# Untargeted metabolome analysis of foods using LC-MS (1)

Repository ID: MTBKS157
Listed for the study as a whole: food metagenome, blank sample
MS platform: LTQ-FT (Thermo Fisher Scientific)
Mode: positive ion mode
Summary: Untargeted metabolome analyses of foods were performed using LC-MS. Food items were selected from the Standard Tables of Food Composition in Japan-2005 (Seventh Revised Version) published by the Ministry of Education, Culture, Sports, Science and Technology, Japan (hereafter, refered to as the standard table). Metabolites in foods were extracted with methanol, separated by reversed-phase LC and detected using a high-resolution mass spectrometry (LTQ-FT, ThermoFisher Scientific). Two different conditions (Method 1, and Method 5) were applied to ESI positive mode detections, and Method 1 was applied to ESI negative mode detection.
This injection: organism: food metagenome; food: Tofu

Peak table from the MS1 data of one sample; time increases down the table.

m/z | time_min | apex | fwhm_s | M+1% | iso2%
729.332 | 43.68 | 2.1e5 | 12 | 77 | -
417.118 | 43.72 | 2.2e5 | 14 | 16 | -
882.470 | 43.72 | 1.1e5 | 14 | - | -
866.614 | 43.82 | 1.3e5 | 22 | - | -
435.129 | 43.85 | 1.4e5 | 14 | 20 | -
866.328 | 43.85 | 1.2e5 | 20 | 10 | -
866.471 | 43.88 | 1.4e5 | 20 | - | -
665.172 | 43.95 | 1.9e5 | 14 | 26 | 5
778.940 | 43.98 | 1.1e5 | 14 | 29 | -
565.155 | 44.01 | 6.2e5 | 14 | 24 | 3
779.140 | 44.01 | 1.4e5 | 16 | 10 | -
779.341 | 44.01 | 1.3e5 | 16 | 5 | -
567.135 | 44.05 | 2.2e5 | 16 | 19 | 4
595.167 | 44.54 | 1.6e5 | 16 | 27 | 4
503.249 | 44.57 | 1.1e5 | 12 | 20 | -
671.291 | 44.63 | 3.4e5 | 14 | 26 | 5
667.297 | 44.67 | 5.0e5 | 14 | 30 | 5
969.677 | 44.67 | 1.7e5 | 26 | 65 | -
776.541 | 44.67 | 1.4e5 | 23 | - | -
776.140 | 44.70 | 4.1e5 | 21 | - | -
775.740 | 44.70 | 3.2e5 | 26 | 21 | -
775.940 | 44.73 | 4.0e5 | 28 | 7 | -
969.427 | 44.73 | 1.3e5 | 24 | 112 | -
776.341 | 44.76 | 2.5e5 | 23 | - | -
681.167 | 44.79 | 1.8e5 | 15 | 23 | 5
775.541 | 44.79 | 1.4e5 | 25 | - | -
1273.893 | 44.86 | 1.2e5 | 13 | 18 | -
536.264 | 45.04 | 1.3e5 | 24 | 17 | -
665.282 | 45.14 | 7.4e5 | 14 | 29 | 3
503.117 | 45.29 | 2.1e7 | 22 | 26 | 4
1005.228 | 45.29 | 7.3e6 | 14 | 45 | 13
503.107 | 45.32 | 4.9e5 | 24 | 34 | 2
1005.180 | 45.32 | 3.1e5 | 16 | 56 | 12
1035.242 | 45.38 | 1.3e6 | 14 | 44 | 13
533.116 | 45.40 | 2.0e5 | 12 | - | -
533.128 | 45.43 | 6.9e6 | 14 | 23 | 3
1065.256 | 45.43 | 1.4e5 | 12 | 46 | 19
450.227 | 45.67 | 2.3e5 | 15 | 17 | 4
667.296 | 45.71 | 5.0e6 | 15 | 35 | 6
1269.614 | 45.77 | 5.6e5 | 13 | 64 | 22
975.519 | 45.77 | 2.4e5 | 13 | 47 | 13
1107.563 | 45.77 | 2.1e5 | 13 | 53 | 18
503.192 | 45.92 | 1.3e5 | 15 | 22 | -
1029.256 | 46.02 | 2.9e5 | 15 | 49 | 17
633.257 | 46.05 | 2.1e5 | 13 | 31 | 6
433.112 | 46.08 | 1.4e7 | 18 | 20 | 1
865.217 | 46.11 | 4.4e6 | 15 | 40 | 10
999.245 | 46.14 | 1.5e5 | 20 | 50 | 14
789.284 | 46.21 | 3.3e5 | 12 | 34 | 9
1081.705 | 46.29 | 4.1e5 | 10 | 91 | -
1081.455 | 46.29 | 2.9e5 | 10 | 142 | -
1081.204 | 46.29 | 1.4e5 | 10 | - | -
865.565 | 46.29 | 1.2e5 | 10 | 15 | -
973.671 | 46.32 | 4.2e6 | 12 | 64 | -
973.423 | 46.32 | 3.1e6 | 12 | 119 | -
779.139 | 46.32 | 3.0e6 | 15 | 6 | -
779.339 | 46.32 | 2.6e6 | 15 | 3 | -
778.939 | 46.32 | 2.3e6 | 15 | 22 | -
973.176 | 46.32 | 1.5e6 | 12 | - | -
779.740 | 46.32 | 1.1e6 | 15 | 2 | -
778.740 | 46.32 | 9.3e5 | 15 | - | -
959.423 | 46.32 | 2.4e5 | 12 | 64 | -
959.173 | 46.32 | 2.0e5 | 14 | 123 | -
767.538 | 46.32 | 1.7e5 | 14 | 23 | -
779.539 | 46.35 | 2.0e6 | 15 | 2 | -
767.938 | 46.35 | 1.4e5 | 15 | - | -
767.738 | 46.37 | 2.2e5 | 15 | - | -
1253.626 | 46.40 | 1.2e5 | 14 | 73 | 28
567.136 | 46.46 | 1.2e5 | 37 | 22 | -
521.130 | 46.50 | 1.3e5 | 15 | 18 | -
664.313 | 46.59 | 1.9e5 | 12 | 66 | -
776.141 | 46.62 | 3.0e5 | 22 | - | -
775.740 | 46.65 | 2.8e5 | 24 | - | -
776.341 | 46.65 | 2.2e5 | 22 | - | -
969.427 | 46.65 | 1.4e5 | 23 | 109 | -
970.178 | 46.65 | 1.2e5 | 21 | - | -
1004.792 | 46.79 | 2.9e5 | 11 | 6 | -
1004.542 | 46.83 | 2.6e5 | 11 | 83 | -
1005.294 | 46.83 | 1.4e5 | 11 | - | -
1267.638 | 46.86 | 1.2e5 | 15 | 67 | 23
639.156 | 46.93 | 8.2e5 | 17 | 26 | 4
656.184 | 46.93 | 1.1e5 | 16 | 27 | -
503.120 | 47.02 | 1.2e5 | 21 | - | -
903.977 | 47.05 | 1.2e5 | 14 | - | -
903.775 | 47.05 | 1.1e5 | 17 | - | -
969.154 | 47.11 | 6.2e5 | 14 | - | -
954.925 | 47.11 | 3.6e5 | 12 | - | -
969.378 | 47.11 | 3.3e5 | 16 | 101 | -
969.338 | 47.11 | 2.0e5 | 16 | 65 | -
775.685 | 47.11 | 1.5e5 | 16 | 15 | -
969.124 | 47.11 | 1.4e5 | 16 | - | -
776.084 | 47.11 | 1.1e5 | 16 | - | -
613.821 | 47.11 | 1.1e5 | 10 | - | -
690.546 | 47.11 | 1.1e5 | 12 | - | -
969.675 | 47.14 | 1.3e7 | 16 | 62 | -
969.425 | 47.14 | 9.9e6 | 14 | 115 | -
775.941 | 47.14 | 9.4e6 | 14 | 7 | -
776.141 | 47.14 | 8.3e6 | 16 | 3 | -
775.741 | 47.14 | 7.3e6 | 16 | 23 | -
776.341 | 47.14 | 5.9e6 | 16 | 2 | -
